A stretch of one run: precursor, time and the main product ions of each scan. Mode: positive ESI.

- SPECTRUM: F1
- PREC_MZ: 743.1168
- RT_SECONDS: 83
#Mass,Abundance
105.0688,0.293
122.0953,0.293
123.0978,0.098
287.1462,0.097
375.9230,0.081
417.7698,0.091
503.0772,0.074
546.9120,0.079
622.0307,1.000
623.0341,0.160

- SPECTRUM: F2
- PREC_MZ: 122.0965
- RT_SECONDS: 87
#Mass,Abundance
77.0392,0.396
79.0544,1.000
80.0506,0.194
83.9244,0.073
95.0518,0.136
103.0542,0.460
105.0450,0.080
105.0706,0.758
106.0472,0.063
106.0730,0.105

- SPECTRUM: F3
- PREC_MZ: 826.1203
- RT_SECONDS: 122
#Mass,Abundance
188.0701,0.357
189.0704,0.049
205.0985,0.141
211.1355,0.025
602.9721,0.024
622.0284,1.000
622.1225,0.027
623.0343,0.246
624.0367,0.032
707.5701,0.025

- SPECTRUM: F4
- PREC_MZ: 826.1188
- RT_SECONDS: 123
#Mass,Abundance
188.0712,0.350
189.0755,0.041
205.0969,0.112
206.0991,0.042
540.0039,0.034
622.0286,1.000
623.0361,0.130

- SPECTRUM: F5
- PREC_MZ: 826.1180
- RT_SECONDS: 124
#Mass,Abundance
146.0611,0.034
188.0706,0.377
189.0741,0.049
205.0966,0.136
206.0974,0.030
540.0038,0.037
622.0291,1.000
623.0353,0.151

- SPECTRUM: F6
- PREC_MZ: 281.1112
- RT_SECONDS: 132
#Mass,Abundance
86.0592,0.143
101.1049,0.056
103.0568,0.068
110.0613,0.063
120.0820,1.000
121.0829,0.119
129.1017,0.124
130.0662,0.108
172.0761,0.086
200.0716,0.145

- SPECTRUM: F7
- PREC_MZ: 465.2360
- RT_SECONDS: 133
#Mass,Abundance
84.0800,0.797
86.0595,0.835
110.0701,1.000
129.1015,0.692
171.0731,0.527
200.1001,0.561
228.0990,0.675
257.1232,0.540
356.1903,0.835
370.2152,0.468

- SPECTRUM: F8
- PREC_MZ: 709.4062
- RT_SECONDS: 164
#Mass,Abundance
120.0812,0.271
188.0718,0.239
205.0953,0.284
215.1382,1.000
216.1462,0.157
331.1596,0.140
453.2372,0.215
538.3332,0.245
566.3323,0.426
700.4116,0.164

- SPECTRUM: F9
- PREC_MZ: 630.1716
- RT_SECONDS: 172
#Mass,Abundance
85.0280,0.238
153.0169,0.099
303.0864,1.000
304.0890,0.225
325.0703,0.134
331.0998,0.528
401.0711,0.088
476.1164,0.360
483.1063,0.139
521.1005,0.094

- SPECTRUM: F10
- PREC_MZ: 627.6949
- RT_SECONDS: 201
#Mass,Abundance
86.0941,0.206
292.1256,0.184
405.0419,0.140
432.9949,0.150
472.5395,0.157
542.8261,0.177
559.6378,0.145
559.8216,0.138
622.0347,0.174
624.0366,1.000

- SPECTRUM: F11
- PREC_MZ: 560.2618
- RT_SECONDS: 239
#Mass,Abundance
115.0840,0.030
264.8963,0.036
372.8468,0.030
441.5383,0.034
516.1926,0.033
534.1812,0.032
554.2441,0.041
557.2466,0.035
558.2441,0.036
560.2619,1.000

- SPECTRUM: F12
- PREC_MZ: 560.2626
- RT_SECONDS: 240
#Mass,Abundance
91.0542,0.030
267.1396,0.035
403.0387,0.033
538.2488,0.033
554.2388,0.054
557.2072,0.033
557.2545,0.032
557.3011,0.037
558.2335,0.037
560.2622,1.000

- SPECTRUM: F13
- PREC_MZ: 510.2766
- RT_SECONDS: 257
#Mass,Abundance
170.1261,0.163
220.0562,0.163
299.2056,0.196
322.9493,0.150
356.9357,0.145
372.1275,0.176
465.7798,0.142
475.2555,0.155
491.8876,0.165
510.2795,1.000

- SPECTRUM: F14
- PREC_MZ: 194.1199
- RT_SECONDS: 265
#Mass,Abundance
84.9609,0.101
107.0491,0.799
133.0653,0.099
133.0988,0.107
135.0439,1.000
136.0464,0.197
149.9388,0.122
150.9348,0.151
167.0488,0.101
194.1176,0.260

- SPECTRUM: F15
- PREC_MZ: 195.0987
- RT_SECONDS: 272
#Mass,Abundance
81.0687,0.064
85.9445,0.085
97.0259,0.070
97.9935,0.068
100.0780,0.058
107.0493,0.267
135.0435,1.000
140.9496,0.060
147.0590,0.064
170.9132,0.130

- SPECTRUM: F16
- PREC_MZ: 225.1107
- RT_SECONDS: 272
#Mass,Abundance
84.9591,0.280
85.0641,0.177
96.9392,0.259
101.9495,0.210
155.9740,0.204
172.9582,0.277
190.9966,0.302
207.0330,1.000
208.0321,0.241
209.0098,0.695

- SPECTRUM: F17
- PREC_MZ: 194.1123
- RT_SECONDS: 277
#Mass,Abundance
91.0558,0.045
92.9037,0.061
107.0502,0.623
118.9194,0.045
120.0781,0.053
124.0044,0.045
135.0441,1.000
136.0447,0.066
152.9026,0.073
188.9188,0.065

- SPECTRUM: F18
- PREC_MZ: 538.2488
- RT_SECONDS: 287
#Mass,Abundance
184.0733,0.234
225.9521,0.130
436.2820,0.132
481.1277,0.164
502.2280,0.626
503.2437,0.161
520.2413,0.628
521.2584,0.320
524.2563,0.169
538.2502,1.000

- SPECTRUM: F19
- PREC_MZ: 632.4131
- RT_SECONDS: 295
#Mass,Abundance
245.1533,0.042
355.2631,1.000
356.2653,0.237
357.2714,0.047
373.2713,0.194
431.2788,0.072
447.2418,0.163
465.2513,0.271
466.2518,0.053
483.2571,0.062

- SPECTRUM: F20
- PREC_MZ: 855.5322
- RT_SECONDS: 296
#Mass,Abundance
356.2651,0.092
431.2731,0.124
431.2878,0.135
447.2420,0.508
448.2520,0.105
465.2508,1.000
466.2375,0.088
483.2636,0.288
652.3895,0.099
855.5278,0.947

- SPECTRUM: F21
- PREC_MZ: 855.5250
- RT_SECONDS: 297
#Mass,Abundance
349.1637,0.071
355.2603,0.099
426.1248,0.070
447.2415,0.575
448.2448,0.121
465.2529,1.000
466.2575,0.291
483.2620,0.308
652.8927,0.079
855.5307,0.945

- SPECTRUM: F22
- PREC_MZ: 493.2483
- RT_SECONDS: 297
#Mass,Abundance
197.1352,0.084
355.2636,0.203
380.1971,0.086
411.2145,0.113
429.2313,0.190
431.2764,0.376
447.2395,0.715
448.2462,0.274
465.2507,1.000
466.2520,0.115

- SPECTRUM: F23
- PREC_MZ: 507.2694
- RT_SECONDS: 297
#Mass,Abundance
355.2630,1.000
356.2711,0.468
357.2653,0.207
408.1633,0.260
409.1825,0.384
411.1835,0.169
427.1950,0.490
428.1988,0.233
445.2018,0.250
456.2563,0.192

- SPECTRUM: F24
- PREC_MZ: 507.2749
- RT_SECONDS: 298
#Mass,Abundance
213.1656,0.154
253.1928,0.119
355.2653,1.000
356.2636,0.293
373.2760,0.191
409.1790,0.509
410.1869,0.202
427.1888,0.289
447.2429,0.159
465.2557,0.159

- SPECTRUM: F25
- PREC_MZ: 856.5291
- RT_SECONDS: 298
#Mass,Abundance
355.2649,0.180
414.2941,0.265
415.3035,0.234
447.2404,0.300
448.2374,0.110
465.2492,1.000
466.2565,0.280
483.2769,0.108
565.1859,0.105
856.5286,0.340

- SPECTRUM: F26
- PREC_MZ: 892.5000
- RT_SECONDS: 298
#Mass,Abundance
355.2679,0.417
373.2732,0.210
431.2795,0.492
432.2781,0.168
447.2484,0.243
465.2532,0.390
489.2343,1.000
490.2355,0.187
855.5341,0.483
856.5327,0.328

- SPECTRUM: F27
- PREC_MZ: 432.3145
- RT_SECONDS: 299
#Mass,Abundance
136.0618,0.582
142.9564,0.592
163.0259,0.663
201.1753,0.725
339.2607,0.928
355.2713,0.786
356.2650,0.826
409.1830,1.000
427.1939,0.714
430.2304,0.592

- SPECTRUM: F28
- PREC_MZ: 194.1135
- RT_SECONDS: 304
#Mass,Abundance
83.9291,0.062
89.0416,0.062
92.9520,0.057
102.9486,0.058
107.0474,0.382
107.9311,0.078
113.0396,0.057
134.9231,0.066
135.0445,1.000
154.9373,0.108

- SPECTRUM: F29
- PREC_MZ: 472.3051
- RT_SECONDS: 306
#Mass,Abundance
81.0694,0.077
142.0066,0.079
326.7912,0.076
360.4406,0.133
385.7923,0.086
397.2643,0.122
431.2459,0.096
451.7917,0.079
454.2810,0.147
472.3098,1.000

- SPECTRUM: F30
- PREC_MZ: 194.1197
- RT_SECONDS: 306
#Mass,Abundance
104.9460,0.082
107.0492,0.450
108.0540,0.095
128.9861,0.064
135.0451,1.000
135.1234,0.103
146.0635,0.064
168.9228,0.082
179.1177,0.093
180.9126,0.129

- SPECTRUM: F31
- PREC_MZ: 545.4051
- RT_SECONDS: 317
#Mass,Abundance
168.9243,0.079
209.0614,0.079
311.2226,0.086
329.7289,0.084
371.3275,0.084
374.9632,0.084
470.0200,0.077
503.0544,0.084
532.9439,0.086
545.4058,1.000

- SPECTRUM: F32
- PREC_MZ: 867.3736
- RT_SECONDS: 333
#Mass,Abundance
140.0763,0.080
155.0819,0.063
260.9588,0.072
394.2055,0.060
448.8982,0.062
453.1669,1.000
454.1689,0.422
455.1653,0.120
456.7024,0.068
820.8645,0.059

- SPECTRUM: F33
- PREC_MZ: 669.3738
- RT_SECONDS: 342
#Mass,Abundance
145.0070,0.100
164.9287,0.114
198.9136,0.084
259.8824,0.096
275.0805,0.097
356.8313,0.091
361.0121,0.102
425.2453,0.096
457.8872,0.086
669.3741,1.000

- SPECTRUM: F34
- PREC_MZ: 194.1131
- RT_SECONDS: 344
#Mass,Abundance
84.9570,0.070
107.0487,0.537
108.0524,0.132
118.9901,0.080
131.0718,0.073
133.0886,0.078
135.0431,1.000
136.0500,0.097
140.9485,0.102
154.9404,0.100

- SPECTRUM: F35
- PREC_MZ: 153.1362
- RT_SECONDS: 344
#Mass,Abundance
90.9038,0.069
96.0822,0.077
98.0853,0.058
100.9924,0.129
103.0546,0.088
113.9657,0.063
126.1087,0.044
141.0000,0.096
153.1390,1.000

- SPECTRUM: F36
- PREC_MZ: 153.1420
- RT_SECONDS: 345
#Mass,Abundance
83.9302,0.079
94.8990,0.059
96.0774,0.136
97.0788,0.079
109.0438,0.098
116.9275,0.070
118.9183,0.073
134.9822,0.035
142.9490,0.065
153.1390,1.000

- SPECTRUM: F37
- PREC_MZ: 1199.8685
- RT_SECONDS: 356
#Mass,Abundance
415.2821,1.000
416.2857,0.254
417.2886,0.037
433.2923,0.156
434.2963,0.039
807.5751,0.280
808.5787,0.147
809.5811,0.042

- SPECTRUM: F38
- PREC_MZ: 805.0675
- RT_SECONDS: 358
#Mass,Abundance
357.2795,0.068
415.2820,1.000
416.2857,0.220
417.2890,0.022
433.2929,0.170
434.2965,0.036
608.4200,0.054
608.9207,0.031

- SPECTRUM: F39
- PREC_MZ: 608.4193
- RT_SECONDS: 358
#Mass,Abundance
357.2796,1.000
358.2813,0.278
359.2844,0.045
403.2697,0.048
403.7710,0.041
412.2749,0.057
431.2498,0.132
449.2596,0.259
450.2652,0.042
467.2665,0.114

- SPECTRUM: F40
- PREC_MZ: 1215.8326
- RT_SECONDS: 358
#Mass,Abundance
431.2547,0.073
823.5404,1.000
824.5450,0.491
825.5450,0.132
826.5487,0.026
827.5319,0.030
829.5544,0.024

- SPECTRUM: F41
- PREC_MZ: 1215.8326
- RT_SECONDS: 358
#Mass,Abundance
431.2543,0.044
823.5400,1.000
824.5422,0.547
825.5460,0.148
826.5499,0.035
829.5590,0.057

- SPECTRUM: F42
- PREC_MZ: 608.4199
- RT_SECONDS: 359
#Mass,Abundance
357.2785,1.000
358.2814,0.261
394.2618,0.052
412.7759,0.072
413.2340,0.050
431.2467,0.159
432.2497,0.047
449.2568,0.208
450.2645,0.045
467.2690,0.117

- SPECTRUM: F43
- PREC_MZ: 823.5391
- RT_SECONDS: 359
#Mass,Abundance
265.1093,0.110
357.2786,0.098
415.2801,0.138
429.2013,0.146
431.2473,0.263
437.1931,0.202
449.2601,0.287
467.2613,0.179
627.8919,0.102
823.5421,1.000

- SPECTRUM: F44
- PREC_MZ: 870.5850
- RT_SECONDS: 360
#Mass,Abundance
337.2740,1.000
338.2759,0.383
428.1960,0.133
473.2391,0.265
474.2387,0.256
475.2429,0.605
476.2451,0.133
478.2877,0.416
479.2966,0.210
483.1967,0.186

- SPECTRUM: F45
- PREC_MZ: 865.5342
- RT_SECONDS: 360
#Mass,Abundance
80.9481,0.185
337.2737,0.150
357.2794,0.158
415.2770,0.126
437.2710,0.290
438.2762,0.120
473.2419,1.000
474.2467,0.699
475.2402,0.579
476.2497,0.258

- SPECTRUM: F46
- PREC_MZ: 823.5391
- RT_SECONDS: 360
#Mass,Abundance
357.2782,0.087
411.2095,0.064
429.2087,0.068
431.2534,0.122
437.2313,0.070
547.0604,0.069
627.8967,0.117
628.3990,0.067
737.2958,0.069
823.5427,1.000

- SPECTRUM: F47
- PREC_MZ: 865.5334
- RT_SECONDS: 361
#Mass,Abundance
80.9497,0.136
357.2808,0.106
437.2675,0.210
438.2616,0.086
449.2520,0.087
473.2420,1.000
474.2419,0.286
475.1626,0.078
475.2404,0.209
635.9041,0.080

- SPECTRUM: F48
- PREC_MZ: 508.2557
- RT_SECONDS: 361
#Mass,Abundance
255.2091,0.181
411.1980,0.225
413.2382,0.414
415.2798,0.279
431.1878,0.191
431.2439,0.686
432.2514,0.184
449.2545,1.000
450.2602,0.346
467.2621,0.448

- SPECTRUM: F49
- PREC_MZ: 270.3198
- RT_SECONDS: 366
#Mass,Abundance
102.1271,0.272
184.2067,0.380
186.2209,1.000
187.2292,0.253
189.0689,0.260
192.9162,0.260
193.9137,0.310
232.9309,0.411
233.1953,0.291
259.1056,0.253

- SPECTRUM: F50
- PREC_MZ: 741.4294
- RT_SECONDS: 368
#Mass,Abundance
146.9796,0.062
163.0379,0.067
191.0303,0.086
311.2183,0.108
421.0249,0.069
651.3795,0.087
655.6726,0.066
669.3606,0.065
737.5093,0.066
741.4310,1.000

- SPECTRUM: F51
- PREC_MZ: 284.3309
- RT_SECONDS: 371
#Mass,Abundance
90.9473,0.085
121.0220,0.079
124.9362,0.112
140.9796,0.090
157.0754,0.099
168.1468,0.090
210.8957,0.108
263.9030,0.085
264.0323,0.090
284.3349,1.000

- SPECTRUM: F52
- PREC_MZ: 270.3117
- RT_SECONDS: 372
#Mass,Abundance
143.9844,0.049
170.9149,0.045
172.9528,0.045
184.1914,0.043
186.2154,0.185
187.2213,0.052
195.1271,0.045
236.0698,0.043
259.1029,0.050
270.3150,1.000

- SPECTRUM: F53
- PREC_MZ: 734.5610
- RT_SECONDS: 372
#Mass,Abundance
86.0981,0.078
115.9632,0.045
184.0741,1.000
201.1048,0.045
203.0970,0.069
310.3144,0.045
402.0756,0.042
439.2415,0.055
459.2457,0.049
493.1805,0.046

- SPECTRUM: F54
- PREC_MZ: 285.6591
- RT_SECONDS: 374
#Mass,Abundance
92.0540,0.716
109.0987,0.593
120.0626,0.629
120.9688,0.531
133.0754,0.556
172.9475,0.617
184.0727,1.000
190.9581,0.716
196.0632,0.568
216.9814,0.531

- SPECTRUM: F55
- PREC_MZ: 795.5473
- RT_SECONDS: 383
#Mass,Abundance
86.0990,0.100
128.9555,0.098
165.0319,0.088
184.0741,0.204
247.1248,0.094
333.2036,0.094
416.9393,0.104
709.9965,0.108
738.5413,0.168
795.5461,1.000

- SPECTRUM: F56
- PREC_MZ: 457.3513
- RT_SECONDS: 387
#Mass,Abundance
81.0700,0.133
88.0387,0.116
97.1012,0.133
206.9767,0.116
211.0246,0.105
306.0256,0.114
324.1655,0.219
340.3026,0.122
343.2263,0.194
457.3528,1.000

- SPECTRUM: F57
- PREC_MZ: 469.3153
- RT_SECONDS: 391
#Mass,Abundance
87.0461,0.089
145.0120,0.084
235.0241,0.105
311.2962,0.135
329.2115,0.091
393.9773,0.082
397.1699,0.084
397.2564,0.284
425.1650,0.085
469.3145,1.000

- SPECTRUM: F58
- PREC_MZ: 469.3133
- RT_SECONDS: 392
#Mass,Abundance
132.9047,0.063
140.0728,0.057
145.1033,0.061
179.0821,0.060
193.0900,0.072
211.0110,0.067
266.8191,0.058
292.1415,0.060
397.2561,0.160
469.3147,1.000

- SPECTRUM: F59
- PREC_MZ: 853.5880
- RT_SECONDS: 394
#Mass,Abundance
84.0490,0.104
144.0723,0.072
184.0745,0.092
204.0894,0.129
305.9791,0.100
413.1071,0.076
572.5328,0.080
630.6483,0.067
850.6638,0.108
853.5851,1.000

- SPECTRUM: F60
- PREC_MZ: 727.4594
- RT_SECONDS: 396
#Mass,Abundance
125.9559,0.122
184.0747,0.556
185.0765,0.183
188.0203,0.115
399.1993,0.149
488.2775,0.137
555.0953,0.107
624.2642,0.107
673.7389,0.127
727.4581,1.000

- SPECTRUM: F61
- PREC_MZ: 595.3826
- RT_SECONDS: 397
#Mass,Abundance
124.0517,0.067
147.9986,0.063
185.8878,0.070
187.0111,0.064
251.0878,0.061
349.1729,0.065
356.8606,0.060
453.2248,0.065
455.3517,0.077
595.3801,1.000

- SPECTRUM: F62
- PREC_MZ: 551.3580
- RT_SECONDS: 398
#Mass,Abundance
109.0279,0.087
184.0752,0.149
215.0887,0.115
249.1245,0.103
251.2266,0.098
252.8721,0.079
281.0411,0.089
294.8083,0.079
367.0094,0.125
551.3550,1.000

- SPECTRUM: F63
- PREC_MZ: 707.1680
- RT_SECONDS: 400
#Mass,Abundance
178.9613,0.062
184.0734,1.000
184.2151,0.064
343.2115,0.078
357.0687,0.066
437.1891,0.066
492.9037,0.083
544.4417,0.066
565.5557,0.176
707.1694,0.493

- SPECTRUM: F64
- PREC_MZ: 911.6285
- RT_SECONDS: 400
#Mass,Abundance
104.1083,0.093
181.1947,0.109
264.2737,0.174
471.2119,0.099
539.7103,0.111
542.3054,0.111
597.1134,0.119
684.6405,0.099
686.9633,0.115
911.6286,1.000

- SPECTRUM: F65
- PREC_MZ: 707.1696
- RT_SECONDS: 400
#Mass,Abundance
80.9474,0.146
108.9866,0.066
184.0733,0.616
299.0593,0.098
357.0623,0.134
377.2449,0.096
398.0744,0.069
565.5524,0.109
649.4477,0.080
707.1729,1.000

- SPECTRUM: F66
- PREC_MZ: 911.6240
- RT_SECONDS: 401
#Mass,Abundance
115.9668,0.118
146.9135,0.088
184.0709,0.105
204.0835,0.118
272.9728,0.116
420.8771,0.101
514.9952,0.116
610.2820,0.129
909.8055,0.097
911.6324,1.000

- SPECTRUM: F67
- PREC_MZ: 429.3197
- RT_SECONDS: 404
#Mass,Abundance
90.9792,0.042
110.0976,0.041
158.9631,0.046
169.0320,0.061
210.0943,0.046
270.0174,0.053
316.1170,0.051
328.8195,0.046
357.9035,0.053
429.3200,1.000

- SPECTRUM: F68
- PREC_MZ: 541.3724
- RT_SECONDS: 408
#Mass,Abundance
90.9771,0.086
143.0509,0.082
200.9505,0.144
252.2738,0.078
264.2701,0.207
282.3045,0.076
410.8082,0.093
469.3148,0.094
471.2739,0.093
541.3694,1.000

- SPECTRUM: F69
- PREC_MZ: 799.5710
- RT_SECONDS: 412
#Mass,Abundance
161.1300,0.080
184.0717,0.306
213.1623,0.066
228.1475,0.059
245.1545,0.071
355.2627,1.000
356.2675,0.212
373.2680,0.140
710.5528,0.066
728.5502,0.068

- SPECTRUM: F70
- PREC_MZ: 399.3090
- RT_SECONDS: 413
#Mass,Abundance
88.0412,0.026
128.0172,0.024
131.0535,0.025
138.0402,0.026
184.8913,0.053
298.2774,0.211
299.2761,0.030
300.2807,0.042
331.1351,0.027
399.3084,1.000

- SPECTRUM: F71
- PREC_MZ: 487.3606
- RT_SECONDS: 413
#Mass,Abundance
119.0062,0.045
179.1308,0.055
184.8892,0.068
202.0433,0.048
213.0227,0.050
427.2168,0.046
446.2635,0.052
485.1105,0.077
485.3147,0.098
487.3623,1.000

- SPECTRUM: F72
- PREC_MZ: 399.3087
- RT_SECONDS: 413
#Mass,Abundance
98.0249,0.051
116.9713,0.115
118.9769,0.048
119.9716,0.049
128.9613,0.047
144.1014,0.058
258.9761,0.059
298.2705,0.176
299.2829,0.049
399.3067,1.000

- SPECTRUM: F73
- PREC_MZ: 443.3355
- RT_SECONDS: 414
#Mass,Abundance
137.0965,0.112
146.0949,0.109
170.0649,0.116
235.1246,0.118
249.0887,0.145
294.7202,0.147
321.8987,0.098
341.2966,0.214
411.3826,0.100
443.3358,1.000

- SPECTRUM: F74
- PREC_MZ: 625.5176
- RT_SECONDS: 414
#Mass,Abundance
382.3313,0.030
393.9708,0.040
415.9769,0.028
475.9898,0.030
477.9832,0.039
540.0050,0.121
558.0133,0.045
622.0283,1.000
623.0318,0.199
623.2328,0.034

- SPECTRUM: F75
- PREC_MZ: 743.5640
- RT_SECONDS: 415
#Mass,Abundance
184.0737,0.129
210.1540,0.029
245.0738,0.025
264.2647,0.053
353.2622,0.030
473.2997,0.028
479.3546,0.026
546.5221,0.029
740.1304,0.027
743.5623,1.000

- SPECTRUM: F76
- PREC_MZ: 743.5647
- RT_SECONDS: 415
#Mass,Abundance
101.0640,0.010
184.0721,0.066
279.1548,0.008
309.1244,0.008
359.0292,0.010
397.2288,0.008
434.3362,0.007
604.5956,0.008
672.0268,0.007
743.5635,1.000

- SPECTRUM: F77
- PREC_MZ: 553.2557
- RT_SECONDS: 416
#Mass,Abundance
181.0789,0.064
184.0718,0.089
203.1036,0.070
216.9179,0.090
347.1611,0.104
419.1815,0.117
550.6301,0.349
551.3132,0.086
551.6301,0.312
553.2559,1.000

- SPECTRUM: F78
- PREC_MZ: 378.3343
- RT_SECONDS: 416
#Mass,Abundance
119.0864,0.135
121.0643,0.263
164.1065,0.149
173.0135,0.140
183.0387,0.142
184.9951,0.119
186.0770,0.126
210.9921,0.135
332.2964,0.147
378.3329,1.000

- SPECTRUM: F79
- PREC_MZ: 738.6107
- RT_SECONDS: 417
#Mass,Abundance
125.0007,0.051
145.1204,0.264
184.0731,1.000
185.0757,0.105
252.2731,0.030
435.2253,0.031
735.4954,0.118
735.5657,0.033
736.4886,0.032
736.5856,0.063

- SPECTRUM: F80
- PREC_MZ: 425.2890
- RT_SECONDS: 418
#Mass,Abundance
107.0479,0.055
111.0542,0.089
167.1025,0.088
224.0028,0.074
278.2575,0.063
315.1175,0.122
324.2758,0.080
352.1860,0.086
421.7647,0.070
425.2865,1.000

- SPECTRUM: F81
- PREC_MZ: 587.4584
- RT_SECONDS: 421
#Mass,Abundance
83.0610,1.000
84.0634,0.105
90.9709,0.058
196.1301,0.057
253.8936,0.070
307.1473,0.063
351.1933,0.058
527.3854,0.085
558.0203,0.058
585.4336,0.058

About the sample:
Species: Gardnerella vaginalis
Acquired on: maXis
Run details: material: bacterial culture; method: polar C18 reverse phase, positive ESI, maXis Q-ToF; medium: fecal culture medium with bile salts; extract: methanol; strain: Gardnerella vaginalis UPII 315_A; time: 72 h anaerobic incubation
Data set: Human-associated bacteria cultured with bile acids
